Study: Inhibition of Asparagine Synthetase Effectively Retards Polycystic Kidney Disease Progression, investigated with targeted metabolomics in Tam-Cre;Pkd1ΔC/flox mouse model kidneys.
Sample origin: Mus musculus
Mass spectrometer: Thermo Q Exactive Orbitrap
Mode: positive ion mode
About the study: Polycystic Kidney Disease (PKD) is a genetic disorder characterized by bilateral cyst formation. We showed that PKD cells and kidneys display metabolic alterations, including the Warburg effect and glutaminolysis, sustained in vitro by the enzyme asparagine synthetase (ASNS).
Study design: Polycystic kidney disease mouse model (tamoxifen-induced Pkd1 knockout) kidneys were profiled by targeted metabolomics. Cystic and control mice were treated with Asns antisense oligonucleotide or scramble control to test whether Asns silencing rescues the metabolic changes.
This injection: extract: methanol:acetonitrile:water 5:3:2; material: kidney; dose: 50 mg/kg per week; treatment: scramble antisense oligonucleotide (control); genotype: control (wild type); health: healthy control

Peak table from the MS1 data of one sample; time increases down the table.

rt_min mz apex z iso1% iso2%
0.66 198.053 5.2e5 - - -
0.66 180.087 4.8e5 - - -
0.66 482.198 4.8e5 - - -
0.66 173.056 4.8e5 - - -
0.66 119.085 4.7e5 - - -
0.66 376.051 4.6e5 - - -
0.66 189.135 4.5e5 - - -
0.66 392.056 4.3e5 - - -
0.66 163.110 3.8e5 - - -
0.66 205.118 3.3e5 - - -
0.66 115.087 3.2e5 - - -
0.66 86.060 2.6e5 - - -
0.66 285.121 1.8e5 - - -
0.66 74.060 1.4e6 - - -
0.66 166.053 1.4e6 - - -
0.66 129.066 1.3e6 - - -
0.66 279.192 1.1e6 - - -
0.66 205.068 7.8e5 - - -
0.66 176.067 7.2e5 - - -
0.66 191.103 7.0e5 - - -
0.66 300.108 6.7e5 - - -
0.66 435.128 5.4e5 - - -
0.66 375.189 5.4e5 - - -
0.66 284.080 5.1e5 - - -
0.66 266.124 5.0e5 - - -
0.66 127.050 4.8e5 - - -
0.66 253.032 4.5e5 - - -
0.66 501.066 4.2e5 - - -
0.66 323.145 2.7e5 - - -
0.66 245.061 2.6e5 - - -
0.66 195.003 2.1e5 - - -
0.66 127.021 1.6e5 - - -
0.66 288.075 1.5e6 1 14 -
0.66 221.186 1.4e6 - - -
0.66 173.021 1.1e6 - - -
0.66 389.180 6.8e5 - - -
0.66 219.048 6.5e5 - - -
0.66 175.071 5.0e5 - - -
0.66 276.119 4.2e5 - - -
0.66 187.071 3.8e5 - - -
